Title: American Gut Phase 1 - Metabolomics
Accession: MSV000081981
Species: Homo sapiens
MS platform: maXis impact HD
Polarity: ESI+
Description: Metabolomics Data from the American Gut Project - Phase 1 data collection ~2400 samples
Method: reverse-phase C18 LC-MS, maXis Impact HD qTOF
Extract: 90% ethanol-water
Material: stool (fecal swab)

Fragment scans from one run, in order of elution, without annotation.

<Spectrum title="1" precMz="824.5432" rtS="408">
<mass_to_charge>255.2320 256.2345 595.3375 820.5917 824.5432</mass_to_charge>
<abundance>4 3 1 3 100</abundance>
</Spectrum>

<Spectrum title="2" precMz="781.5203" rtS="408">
<mass_to_charge>779.5137 781.5214</mass_to_charge>
<abundance>100 10</abundance>
</Spectrum>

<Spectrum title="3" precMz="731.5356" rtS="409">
<mass_to_charge>89.0593 133.0851 255.2321 256.2355 713.5055 714.5078 731.5361</mass_to_charge>
<abundance>4 6 100 18 11 5 32</abundance>
</Spectrum>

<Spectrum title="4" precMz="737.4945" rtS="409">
<mass_to_charge>735.4875 737.4930</mass_to_charge>
<abundance>100 10</abundance>
</Spectrum>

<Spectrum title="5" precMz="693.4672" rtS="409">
<mass_to_charge>691.4612 693.4668</mass_to_charge>
<abundance>100 10</abundance>
</Spectrum>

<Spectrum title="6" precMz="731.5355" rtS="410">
<mass_to_charge>89.0594 133.0854 255.2321 256.2355 713.5075 731.5363</mass_to_charge>
<abundance>5 6 100 18 7 18</abundance>
</Spectrum>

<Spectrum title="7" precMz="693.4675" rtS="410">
<mass_to_charge>691.4617 693.4668</mass_to_charge>
<abundance>100 10</abundance>
</Spectrum>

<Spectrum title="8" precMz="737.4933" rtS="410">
<mass_to_charge>735.4880 737.4936</mass_to_charge>
<abundance>100 10</abundance>
</Spectrum>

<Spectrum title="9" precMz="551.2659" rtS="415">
<mass_to_charge>133.0858 255.2318 256.2350 537.3989 551.2655</mass_to_charge>
<abundance>3 100 10 18 34</abundance>
</Spectrum>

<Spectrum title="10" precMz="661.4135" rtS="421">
<mass_to_charge>133.0831 199.0952 242.1104 287.1469 403.1943 431.2309 503.2823 504.2834 519.2780 520.2815 585.3657 658.4307 659.4230 661.4170</mass_to_charge>
<abundance>9 17 10 10 19 13 90 23 99 20 10 22 17 100</abundance>
</Spectrum>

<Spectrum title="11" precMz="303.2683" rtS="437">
<mass_to_charge>81.0333 81.0696 83.0845 95.0488 95.0849 97.0993 119.0861 121.1010 131.0848 133.1006 135.1157 145.1010 285.2603 303.2696</mass_to_charge>
<abundance>82 18 30 23 18 18 26 21 20 26 18 21 18 100</abundance>
</Spectrum>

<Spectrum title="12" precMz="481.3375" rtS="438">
<mass_to_charge>89.0594 133.0850 177.1117 283.2628 284.2672 479.3393</mass_to_charge>
<abundance>15 21 9 100 24 8</abundance>
</Spectrum>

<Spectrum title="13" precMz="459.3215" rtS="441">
<mass_to_charge>85.1015 89.0593 95.0835 123.1199 133.0851 177.1131 283.2621 284.2656 285.2688 307.2578 457.3555</mass_to_charge>
<abundance>4 23 4 4 14 11 100 24 5 4 3</abundance>
</Spectrum>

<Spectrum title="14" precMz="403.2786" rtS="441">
<mass_to_charge>97.0645 143.0858 150.0339 155.0112 247.2247 283.2664 296.2661 323.2650 363.1564 379.4134 384.1880 401.2866 401.3477 403.2783</mass_to_charge>
<abundance>4 3 4 4 3 12 5 4 6 6 3 7 10 100</abundance>
</Spectrum>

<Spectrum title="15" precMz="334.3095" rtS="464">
<mass_to_charge>84.0255 91.0555 98.0518 121.0656 121.0993 136.1143 137.1268 150.1030 153.1157 195.1154 220.1685 332.2916 332.3281 334.3121</mass_to_charge>
<abundance>3 2 2 2 3 2 3 2 3 2 2 12 18 100</abundance>
</Spectrum>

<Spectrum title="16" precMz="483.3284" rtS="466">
<mass_to_charge>481.2657 481.3513 483.3318</mass_to_charge>
<abundance>4 100 17</abundance>
</Spectrum>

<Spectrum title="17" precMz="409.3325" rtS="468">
<mass_to_charge>85.1011 141.1649 151.0709 165.0920 179.1187 189.1247 193.1293 209.1716 220.1499 223.1437 293.2108 391.3139 407.2020 407.2790</mass_to_charge>
<abundance>49 66 48 44 100 43 53 47 43 44 82 66 55 56</abundance>
</Spectrum>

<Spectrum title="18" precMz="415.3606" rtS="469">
<mass_to_charge>91.0540 95.0748 99.0810 119.0877 133.0867 151.0742 152.0789 165.0861 176.0856 176.1529 191.1090 205.1232 239.2459 309.2845</mass_to_charge>
<abundance>5 4 5 5 6 100 5 8 4 4 22 7 5 9</abundance>
</Spectrum>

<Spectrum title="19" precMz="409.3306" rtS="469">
<mass_to_charge>109.0933 117.0693 123.0440 137.0929 145.0962 151.0736 161.1347 181.1046 219.1394 257.1788 271.2024 273.2269 303.2047 335.1621</mass_to_charge>
<abundance>57 59 57 57 59 100 63 65 86 59 65 73 67 59</abundance>
</Spectrum>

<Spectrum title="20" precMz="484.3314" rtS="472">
<mass_to_charge>89.0607 99.1200 109.0998 133.0872 207.2046 267.2717 311.2940 312.2977 314.2870 321.7443 421.2409 481.3458 482.3527</mass_to_charge>
<abundance>14 3 3 5 3 7 100 17 3 4 3 14 8</abundance>
</Spectrum>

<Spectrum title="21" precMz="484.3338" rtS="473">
<mass_to_charge>89.0596 97.1024 133.0850 144.0774 166.0895 173.1523 188.1053 232.1311 267.2673 268.2761 311.2943 312.2962 481.3565 482.3561</mass_to_charge>
<abundance>11 7 5 6 4 4 4 5 6 4 100 23 8 5</abundance>
</Spectrum>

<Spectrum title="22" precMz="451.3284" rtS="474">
<mass_to_charge>80.0550 89.0592 95.0879 102.0661 131.0718 133.0850 177.1099 221.1329 227.2034 249.2511 267.2703 311.2930 312.2997 313.3015</mass_to_charge>
<abundance>8 23 7 5 6 27 21 6 12 4 6 100 15 8</abundance>
</Spectrum>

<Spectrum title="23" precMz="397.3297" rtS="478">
<mass_to_charge>102.0940 109.0918 143.0840 175.1452 181.0924 213.1650 229.1627 267.2815 274.2628 301.2387 311.2829 335.2952 377.3200 397.3317</mass_to_charge>
<abundance>7 8 8 7 6 9 6 10 9 8 7 7 6 100</abundance>
</Spectrum>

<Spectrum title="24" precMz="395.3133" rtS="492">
<mass_to_charge>81.0737 123.1162 126.1355 129.0730 131.0901 133.0900 151.1119 251.1796 284.2482 331.3417 363.3266 379.3114 393.3267 395.3096</mass_to_charge>
<abundance>8 5 5 9 9 5 7 6 5 5 7 7 11 100</abundance>
</Spectrum>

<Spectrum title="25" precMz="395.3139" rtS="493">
<mass_to_charge>87.0465 124.1195 125.1350 165.0900 175.0749 177.0947 263.0823 267.2159 271.2036 271.2282 285.2261 323.2422 393.3081 395.3091</mass_to_charge>
<abundance>9 10 10 10 10 13 10 14 10 11 21 13 12 100</abundance>
</Spectrum>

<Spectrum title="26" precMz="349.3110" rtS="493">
<mass_to_charge>79.0554 85.0958 111.0487 112.0760 123.0782 124.0494 167.1100 197.1470 246.9679 347.1737 349.3106</mass_to_charge>
<abundance>9 6 9 9 6 14 7 12 9 12 100</abundance>
</Spectrum>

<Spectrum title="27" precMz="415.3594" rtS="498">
<mass_to_charge>115.0597 133.0984 135.0772 135.1184 149.0917 151.1380 163.1043 169.0992 171.1287 205.0655 283.2676 311.2954 369.3515 413.3702</mass_to_charge>
<abundance>77 96 56 54 50 56 100 52 63 54 58 79 54 73</abundance>
</Spectrum>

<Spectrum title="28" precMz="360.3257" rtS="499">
<mass_to_charge>113.0956 121.1043 124.0709 135.1133 137.1320 150.0997 197.1494 202.1568 259.1946 300.1877 331.2956 341.3029 358.3251 360.3275</mass_to_charge>
<abundance>5 11 6 8 6 6 6 5 7 4 5 6 23 100</abundance>
</Spectrum>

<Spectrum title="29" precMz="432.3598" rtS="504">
<mass_to_charge>98.9837 116.9932 150.0662 151.0762 152.0789 163.0785 163.1156 164.0828 165.0852 176.0845 189.0897 191.1069 192.1152 432.3567</mass_to_charge>
<abundance>58 17 8 17 8 9 8 38 10 9 9 100 8 71</abundance>
</Spectrum>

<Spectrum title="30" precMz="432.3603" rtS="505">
<mass_to_charge>98.9838 151.0776 152.0842 164.0819 165.0892 189.0894 190.0948 191.1065 192.1111 203.1059 325.3132 414.3489 415.3637 432.3586</mass_to_charge>
<abundance>48 7 12 19 5 12 5 100 16 6 4 5 7 65</abundance>
</Spectrum>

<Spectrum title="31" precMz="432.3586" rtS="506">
<mass_to_charge>98.9839 116.9944 151.0780 152.0816 164.0830 165.0895 189.0906 191.1068 192.1087 267.1732 381.4145 414.3561 430.3824 432.3595</mass_to_charge>
<abundance>44 5 17 9 25 5 15 78 10 4 4 7 14 100</abundance>
</Spectrum>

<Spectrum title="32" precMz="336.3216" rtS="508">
<mass_to_charge>89.0599 95.0849 121.0990 124.1170 142.1198 156.0980 156.1362 170.1643 185.0907 212.2006 237.2587 303.3145 321.3137 334.3182</mass_to_charge>
<abundance>63 56 77 46 46 40 58 56 54 44 48 83 100 75</abundance>
</Spectrum>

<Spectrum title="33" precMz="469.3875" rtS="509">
<mass_to_charge>89.0580 99.0436 107.0858 126.0208 135.1225 177.1160 217.0747 323.2760 408.9387 466.4151 466.5386 467.3350 467.5388 469.3885</mass_to_charge>
<abundance>3 2 3 3 2 2 2 3 2 2 6 58 7 100</abundance>
</Spectrum>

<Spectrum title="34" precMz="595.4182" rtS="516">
<mass_to_charge>87.0424 115.1045 117.0910 171.1348 173.1530 227.1908 231.2005 310.3091 311.2917 339.3245 340.3297 577.4666 592.4073 595.4186</mass_to_charge>
<abundance>5 3 9 4 7 3 3 7 4 50 8 10 3 100</abundance>
</Spectrum>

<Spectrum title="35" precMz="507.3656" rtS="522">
<mass_to_charge>89.0607 102.0662 117.0909 252.2588 265.1626 285.2561 311.2950 388.3995 448.3662 453.2712 456.2930 504.2896 505.3366 507.3673</mass_to_charge>
<abundance>4 3 4 4 4 3 4 4 3 4 3 3 6 100</abundance>
</Spectrum>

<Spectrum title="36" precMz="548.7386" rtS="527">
<mass_to_charge>116.0722 117.0907 137.1022 140.0827 146.1083 165.0921 171.1371 175.1323 213.1534 233.1735 255.2298 289.2081 291.2156 349.2639</mass_to_charge>
<abundance>9 100 11 11 11 16 33 69 10 28 42 10 9 20</abundance>
</Spectrum>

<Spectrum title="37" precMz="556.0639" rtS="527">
<mass_to_charge>87.0463 99.0841 115.0769 117.0896 157.1236 175.1331 190.1300 255.1598 273.1861 283.2618 429.2797 553.4078 554.4149 554.4728</mass_to_charge>
<abundance>6 5 5 22 6 11 5 5 5 8 6 100 40 8</abundance>
</Spectrum>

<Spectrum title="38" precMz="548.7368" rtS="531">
<mass_to_charge>77.0609 99.0830 108.0859 117.0902 118.0930 137.1073 146.1159 175.1332 204.1549 205.1517 233.1758 251.1831 291.2165 368.2688</mass_to_charge>
<abundance>5 9 14 100 5 8 6 40 13 5 34 7 11 5</abundance>
</Spectrum>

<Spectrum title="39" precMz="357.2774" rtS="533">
<mass_to_charge>93.0751 107.0847 121.1003 147.1167 161.1311 167.1071 195.1329 201.1617 215.1796 247.1690 261.1809 311.2838 355.2642 357.2803</mass_to_charge>
<abundance>9 12 10 14 9 11 12 12 17 15 12 11 10 100</abundance>
</Spectrum>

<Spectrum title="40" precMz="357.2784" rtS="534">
<mass_to_charge>100.0742 121.1002 135.1172 137.1305 147.1244 171.1128 183.1361 189.1602 211.1471 257.2220 261.1931 315.2334 337.2678 357.2739</mass_to_charge>
<abundance>9 16 8 14 13 9 8 11 10 9 10 14 10 100</abundance>
</Spectrum>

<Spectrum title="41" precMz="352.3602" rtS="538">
<mass_to_charge>84.0804 121.1050 125.1342 137.0601 185.1271 187.1476 200.1454 284.2907 326.0766 336.2917 350.1875 350.2815 350.3489 352.3574</mass_to_charge>
<abundance>7 5 4 5 5 5 5 4 5 8 5 4 4 100</abundance>
</Spectrum>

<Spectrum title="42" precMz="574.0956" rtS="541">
<mass_to_charge>81.0300 99.0759 108.0856 117.0895 120.0869 175.1319 186.1223 204.1494 215.1476 227.2006 233.1720 244.1660 447.3006 572.5267</mass_to_charge>
<abundance>30 17 16 100 14 76 34 45 27 13 38 22 17 13</abundance>
</Spectrum>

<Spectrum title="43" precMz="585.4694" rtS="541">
<mass_to_charge>89.0599 96.9581 159.1165 186.1238 281.2872 282.2802 302.2056 334.2433 558.0248 568.5604 582.3692 582.5551 583.4464 585.4688</mass_to_charge>
<abundance>10 7 10 16 7 9 9 12 10 7 13 9 14 100</abundance>
</Spectrum>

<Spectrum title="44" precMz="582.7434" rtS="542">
<mass_to_charge>81.0306 87.0427 101.0590 117.0915 157.1033 221.1369 227.2053 233.1770 244.1673 255.2293 579.5499 580.3902 580.5185 580.8896</mass_to_charge>
<abundance>20 22 25 46 18 17 18 28 21 24 23 100 47 48</abundance>
</Spectrum>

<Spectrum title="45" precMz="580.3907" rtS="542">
<mass_to_charge>81.0329 117.0925 151.1141 175.1379 186.1197 227.1981 244.1819 255.2241 277.2144 280.2671 310.3107 563.4962 577.4798 580.3908</mass_to_charge>
<abundance>14 30 13 13 23 23 12 13 12 14 19 15 14 100</abundance>
</Spectrum>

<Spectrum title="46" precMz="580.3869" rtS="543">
<mass_to_charge>81.0325 99.0799 117.0883 197.0833 255.2293 283.2586 291.2063 295.2322 296.2596 536.5156 563.4944 577.4265 578.4864 580.3915</mass_to_charge>
<abundance>27 19 27 13 24 28 15 17 13 19 26 26 18 100</abundance>
</Spectrum>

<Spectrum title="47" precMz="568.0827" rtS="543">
<mass_to_charge>117.0901 146.1093 175.1345 281.2941 282.2789 283.2815 284.2878 299.3030 309.3245 310.3102 311.3152 327.3402 565.5671 566.5706</mass_to_charge>
<abundance>9 4 7 9 100 24 4 13 15 89 24 19 66 42</abundance>
</Spectrum>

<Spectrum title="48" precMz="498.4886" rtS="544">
<mass_to_charge>98.9849 116.9971 228.2327 242.2530 252.2641 256.2614 267.1748 270.2858 435.3676 457.3435 480.4805 481.4804 496.5842 498.4903</mass_to_charge>
<abundance>58 13 26 10 13 14 24 17 12 26 88 24 11 100</abundance>
</Spectrum>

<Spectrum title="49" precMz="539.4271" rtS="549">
<mass_to_charge>117.0879 142.0249 252.2636 254.2471 270.2808 271.2794 281.2976 282.2800 310.3060 522.4856 523.4795 525.5063 537.5344 539.4284</mass_to_charge>
<abundance>6 5 10 5 7 9 10 44 6 12 6 5 14 100</abundance>
</Spectrum>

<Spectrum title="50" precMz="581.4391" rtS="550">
<mass_to_charge>367.3548 581.4388</mass_to_charge>
<abundance>1 100</abundance>
</Spectrum>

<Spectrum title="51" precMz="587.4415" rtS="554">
<mass_to_charge>99.0802 108.0849 115.0750 117.0905 146.1105 175.1331 176.1447 233.1760 234.1775 352.2506 367.2707 558.0184 585.4141 585.5841</mass_to_charge>
<abundance>18 15 26 80 29 100 14 18 15 15 11 31 15 12</abundance>
</Spectrum>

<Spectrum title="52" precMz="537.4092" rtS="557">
<mass_to_charge>93.9242 175.1310 175.1519 262.2557 281.3010 282.2820 283.2808 284.2907 291.1658 299.3070 355.0724 479.3995 523.5147 537.4128</mass_to_charge>
<abundance>9 17 8 9 12 77 18 21 12 9 11 10 8 100</abundance>
</Spectrum>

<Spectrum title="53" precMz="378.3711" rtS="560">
<mass_to_charge>119.0846 139.1112 173.1078 209.1082 227.1796 239.1439 361.2163 376.3247</mass_to_charge>
<abundance>83 63 63 46 83 86 51 100</abundance>
</Spectrum>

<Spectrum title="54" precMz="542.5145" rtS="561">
<mass_to_charge>81.0684 240.2678 252.2695 253.2707 254.2469 270.2806 271.2828 272.2576 506.4949 507.4947 524.5043 525.5092 526.5117 542.5164</mass_to_charge>
<abundance>3 8 31 5 3 49 7 6 7 3 89 28 6 100</abundance>
</Spectrum>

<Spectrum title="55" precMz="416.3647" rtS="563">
<mass_to_charge>119.0858 123.0795 135.0792 150.0671 151.0749 152.0794 164.0824 165.0935 176.0816 177.0889 191.1056 192.1068 205.1275 416.3648</mass_to_charge>
<abundance>3 6 3 10 80 10 3 5 7 10 19 3 5 100</abundance>
</Spectrum>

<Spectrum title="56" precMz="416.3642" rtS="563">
<mass_to_charge>150.0678 151.0745 152.0800 177.0907 191.1059 205.1230 416.3656</mass_to_charge>
<abundance>14 82 13 10 21 4 100</abundance>
</Spectrum>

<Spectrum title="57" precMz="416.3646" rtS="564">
<mass_to_charge>150.0677 151.0750 152.0797 163.0760 177.0907 191.1060 192.1094 205.1197 416.3649</mass_to_charge>
<abundance>9 59 8 2 6 9 2 4 100</abundance>
</Spectrum>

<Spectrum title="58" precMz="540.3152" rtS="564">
<mass_to_charge>240.2670 250.9992 252.2683 270.2795 271.2845 272.2586 282.2794 283.2800 506.4994 507.4981 524.5023 525.5066 537.5309 540.3152</mass_to_charge>
<abundance>12 7 45 57 10 18 11 8 11 10 100 36 8 13</abundance>
</Spectrum>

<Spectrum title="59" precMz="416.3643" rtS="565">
<mass_to_charge>122.0711 123.0784 150.0677 151.0746 152.0797 164.0836 165.0911 177.0907 191.1061 192.1087 205.1203 416.3647</mass_to_charge>
<abundance>2 2 8 50 8 3 2 4 12 2 4 100</abundance>
</Spectrum>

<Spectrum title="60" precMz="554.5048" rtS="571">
<mass_to_charge>87.0414 97.1027 203.1348 227.2027 252.2680 264.2683 282.2814 312.2526 331.2715 506.4942 518.4958 536.5045 537.5100 538.5192</mass_to_charge>
<abundance>21 15 13 18 25 100 13 35 13 17 22 81 14 16</abundance>
</Spectrum>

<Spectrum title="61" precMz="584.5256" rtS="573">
<mass_to_charge>247.2411 252.2697 265.2533 266.2476 270.2792 283.2646 284.2671 506.4957 507.5000 524.5057 525.5076 566.5161 567.5247 584.5272</mass_to_charge>
<abundance>15 35 48 7 10 94 20 21 8 100 42 37 17 56</abundance>
</Spectrum>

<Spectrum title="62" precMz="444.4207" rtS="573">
<mass_to_charge>95.0838 122.0975 151.0718 165.0534 165.0905 181.0836 185.1359 191.1064 307.2965 342.1938 399.2300 427.3532 442.4023 444.4164</mass_to_charge>
<abundance>11 21 7 15 31 7 8 9 9 11 10 12 9 100</abundance>
</Spectrum>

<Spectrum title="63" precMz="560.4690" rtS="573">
<mass_to_charge>97.0709 123.0879 124.0523 124.0874 126.0791 165.0900 175.1531 249.2641 310.3109 334.2790 515.3164 544.5178 557.4520 560.4716</mass_to_charge>
<abundance>15 12 12 19 14 13 13 15 21 12 20 20 22 100</abundance>
</Spectrum>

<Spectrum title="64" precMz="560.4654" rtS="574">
<mass_to_charge>89.0586 124.0875 139.0686 167.0042 280.2525 286.2310 345.3337 515.3078 541.4824 547.5106 557.3701 558.4672 558.6750 560.4675</mass_to_charge>
<abundance>31 69 26 30 27 30 27 32 29 34 30 53 36 100</abundance>
</Spectrum>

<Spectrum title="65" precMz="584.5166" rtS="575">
<mass_to_charge>252.2679 253.2777 270.2762 283.2596 506.4940 507.5012 524.5029 525.5060 526.5131 566.5159 567.5157 568.5159 581.4536 584.5251</mass_to_charge>
<abundance>36 7 7 11 12 7 89 38 10 62 19 5 5 100</abundance>
</Spectrum>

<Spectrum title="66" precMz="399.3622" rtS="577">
<mass_to_charge>81.0719 109.0636 123.0839 123.1077 139.0365 231.1790 270.2015 275.2743 290.2935 299.1663 311.2881 315.2104 338.3360 399.3662</mass_to_charge>
<abundance>8 16 7 8 8 9 8 8 7 15 7 8 7 100</abundance>
</Spectrum>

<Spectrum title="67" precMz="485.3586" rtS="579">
<mass_to_charge>119.0112 125.1331 133.0840 196.1776 201.1370 258.2663 313.1684 480.0594 480.5020 482.4250 482.4959 483.3602 483.4255 485.3551</mass_to_charge>
<abundance>4 5 5 5 6 4 7 6 6 17 5 6 13 100</abundance>
</Spectrum>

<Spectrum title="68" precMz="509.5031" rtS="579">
<mass_to_charge>89.0611 123.1285 187.1252 243.2443 254.2448 255.2601 269.7411 271.2769 281.2950 282.2806 283.2796 284.3019 299.3071 509.5067</mass_to_charge>
<abundance>10 12 11 14 53 20 11 14 23 86 19 15 16 100</abundance>
</Spectrum>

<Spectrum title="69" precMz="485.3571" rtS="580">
<mass_to_charge>89.0596 104.9932 119.0128 177.0927 179.1036 206.0746 411.3368 441.4067 472.4657 482.3823 482.4302 483.3716 483.4456 485.3564</mass_to_charge>
<abundance>5 29 24 6 5 11 5 8 6 7 7 14 11 100</abundance>
</Spectrum>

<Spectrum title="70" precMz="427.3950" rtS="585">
<mass_to_charge>85.1008 113.0989 149.0960 163.1007 163.1438 171.0893 177.0865 189.1695 219.1338 219.2111 289.2040 373.2953 409.3715 427.3930</mass_to_charge>
<abundance>54 29 55 40 31 29 35 36 27 63 26 29 50 100</abundance>
</Spectrum>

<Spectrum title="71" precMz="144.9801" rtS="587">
<mass_to_charge>121.9655 131.9411 131.9626 144.9835</mass_to_charge>
<abundance>100 4 16 34</abundance>
</Spectrum>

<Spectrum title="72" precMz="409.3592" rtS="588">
<mass_to_charge>159.1031 172.0978 185.1052 187.1263 188.1269 195.0880 198.1107 199.1337 213.1422 269.2048 328.9112 351.1714 351.2322 409.3582</mass_to_charge>
<abundance>8 11 7 48 12 10 8 16 7 9 11 7 8 100</abundance>
</Spectrum>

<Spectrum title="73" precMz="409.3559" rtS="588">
<mass_to_charge>85.1018 101.0584 147.1143 173.1093 186.1063 187.1211 187.1491 191.1177 200.1213 213.1371 347.2632 382.0621 389.3206 409.3582</mass_to_charge>
<abundance>5 5 7 10 5 30 6 5 5 5 5 6 6 100</abundance>
</Spectrum>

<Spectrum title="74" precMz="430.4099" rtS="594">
<mass_to_charge>137.0992 148.0889 149.0968 154.1262 165.0907 167.0675 189.1609 201.1646 219.2204 229.1911 248.1788 289.2952 428.3092 428.3892</mass_to_charge>
<abundance>44 29 47 31 100 49 34 45 31 32 33 32 72 41</abundance>
</Spectrum>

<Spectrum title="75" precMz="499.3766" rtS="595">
<mass_to_charge>87.0479 88.0443 104.9895 109.1060 119.0061 177.1010 226.2582 255.2211 319.2323 394.1695 457.2781 457.3332 496.4446 499.3695</mass_to_charge>
<abundance>16 6 10 6 9 6 8 8 5 6 6 10 6 100</abundance>
</Spectrum>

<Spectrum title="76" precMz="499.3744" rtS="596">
<mass_to_charge>79.0519 87.0421 104.9895 105.9900 175.1478 254.2730 436.3575 457.3289 478.7182 496.3841 497.2324 497.3536 497.3865 499.3739</mass_to_charge>
<abundance>5 9 6 7 7 5 5 5 7 6 6 6 11 100</abundance>
</Spectrum>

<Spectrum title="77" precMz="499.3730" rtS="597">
<mass_to_charge>82.9439 87.0447 104.9936 117.0902 137.1021 218.1916 307.2633 318.1782 407.9149 457.3446 468.8357 496.3147 497.3455 499.3754</mass_to_charge>
<abundance>5 17 14 5 4 5 6 5 4 10 4 4 8 100</abundance>
</Spectrum>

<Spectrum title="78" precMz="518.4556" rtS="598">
<mass_to_charge>191.1870 225.0513 246.2173 297.1919 311.2972 353.0509 386.2223 456.0129 482.3800 515.2801 515.3515 516.3127 516.3571 518.4532</mass_to_charge>
<abundance>6 7 6 6 8 8 6 6 10 6 100 20 37 11</abundance>
</Spectrum>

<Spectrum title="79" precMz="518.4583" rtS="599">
<mass_to_charge>125.0949 187.1255 249.1862 265.2636 284.3022 388.3233 473.3932 479.3250 480.3398 512.6697 515.3190 515.3550 516.2531 516.3530</mass_to_charge>
<abundance>5 5 4 5 6 4 5 12 6 4 25 100 4 34</abundance>
</Spectrum>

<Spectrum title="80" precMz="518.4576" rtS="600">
<mass_to_charge>84.0448 98.9876 116.9921 231.0775 256.9725 270.8028 383.3222 401.3759 455.2721 479.3228 497.8391 506.9008 515.3581 516.3575</mass_to_charge>
<abundance>10 13 7 6 7 7 8 6 7 20 7 9 100 66</abundance>
</Spectrum>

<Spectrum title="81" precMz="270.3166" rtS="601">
<mass_to_charge>85.1005 154.1125 205.1940 210.1889 242.2519 270.3181</mass_to_charge>
<abundance>9 4 8 8 6 100</abundance>
</Spectrum>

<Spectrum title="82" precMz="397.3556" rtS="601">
<mass_to_charge>88.0735 131.0683 137.1089 147.0966 173.1120 174.1107 187.1230 199.1222 200.1272 213.1378 223.1093 291.1929 336.1574 397.3584</mass_to_charge>
<abundance>6 10 8 7 10 8 27 11 8 8 8 8 14 100</abundance>
</Spectrum>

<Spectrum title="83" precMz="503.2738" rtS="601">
<mass_to_charge>85.0633 117.0533 123.0830 144.0775 211.0895 225.0964 353.2283 429.2715 457.2798 474.8206 500.3383 500.9995 501.3136 501.3777</mass_to_charge>
<abundance>46 59 46 75 52 46 46 48 87 45 70 64 100 84</abundance>
</Spectrum>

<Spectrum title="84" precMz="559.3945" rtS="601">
<mass_to_charge>84.0442 87.0480 115.0715 125.0829 167.1493 185.1176 199.1457 320.0201 498.4297 515.3196 532.3466 556.3731 556.4495 557.4997</mass_to_charge>
<abundance>14 100 15 16 18 15 17 18 15 74 26 23 25 18</abundance>
</Spectrum>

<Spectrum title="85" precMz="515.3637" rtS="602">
<mass_to_charge>81.0297 84.0435 105.0667 147.0360 205.8997 214.9827 219.1430 354.8164 468.9439 470.3111 495.2911 512.5208 513.3395 513.3881</mass_to_charge>
<abundance>30 31 38 28 29 33 36 28 31 53 35 56 100 67</abundance>
</Spectrum>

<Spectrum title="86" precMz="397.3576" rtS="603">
<mass_to_charge>145.1005 172.0959 185.1033 187.0992 187.1229 211.1251 224.2026 280.1248 363.3046 382.3290 395.0858 395.1475 395.2054 397.3605</mass_to_charge>
<abundance>7 9 4 4 14 5 4 4 6 9 4 6 6 100</abundance>
</Spectrum>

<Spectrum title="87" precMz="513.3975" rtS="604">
<mass_to_charge>99.0815 129.0838 133.0880 147.0341 161.0538 172.1369 176.9603 333.1370 369.1996 384.2124 405.2628 411.3172 511.3934 513.3915</mass_to_charge>
<abundance>22 26 25 53 20 18 19 17 17 21 29 23 54 100</abundance>
</Spectrum>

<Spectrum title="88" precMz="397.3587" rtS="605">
<mass_to_charge>133.1044 145.0966 173.1102 186.1122 187.1234 199.1259 201.1597 213.1377 214.1358 231.1710 299.1611 332.3556 383.3426 397.3588</mass_to_charge>
<abundance>4 3 7 5 23 4 3 3 3 3 4 4 3 100</abundance>
</Spectrum>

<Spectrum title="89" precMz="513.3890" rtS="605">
<mass_to_charge>81.0677 143.0681 147.0415 178.0490 250.7815 256.2586 283.2440 301.0623 359.1937 449.3582 465.3708 487.3253 503.8051 513.3870</mass_to_charge>
<abundance>14 15 36 14 26 11 11 10 12 12 19 10 11 100</abundance>
</Spectrum>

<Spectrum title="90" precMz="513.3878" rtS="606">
<mass_to_charge>81.0710 87.0387 147.0406 148.0422 268.3153 286.2735 299.1797 389.2921 450.1792 480.2991 495.3930 511.2498 511.4035 513.3907</mass_to_charge>
<abundance>6 7 29 11 7 9 5 5 5 10 5 6 28 100</abundance>
</Spectrum>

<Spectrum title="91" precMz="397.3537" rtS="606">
<mass_to_charge>95.0844 149.1286 185.1106 187.1239 199.1249 229.1749 230.1848 264.1215 280.1294 282.2745 316.3033 338.3199 377.3340 382.3318</mass_to_charge>
<abundance>8 10 12 100 11 8 11 8 12 10 8 12 12 24</abundance>
</Spectrum>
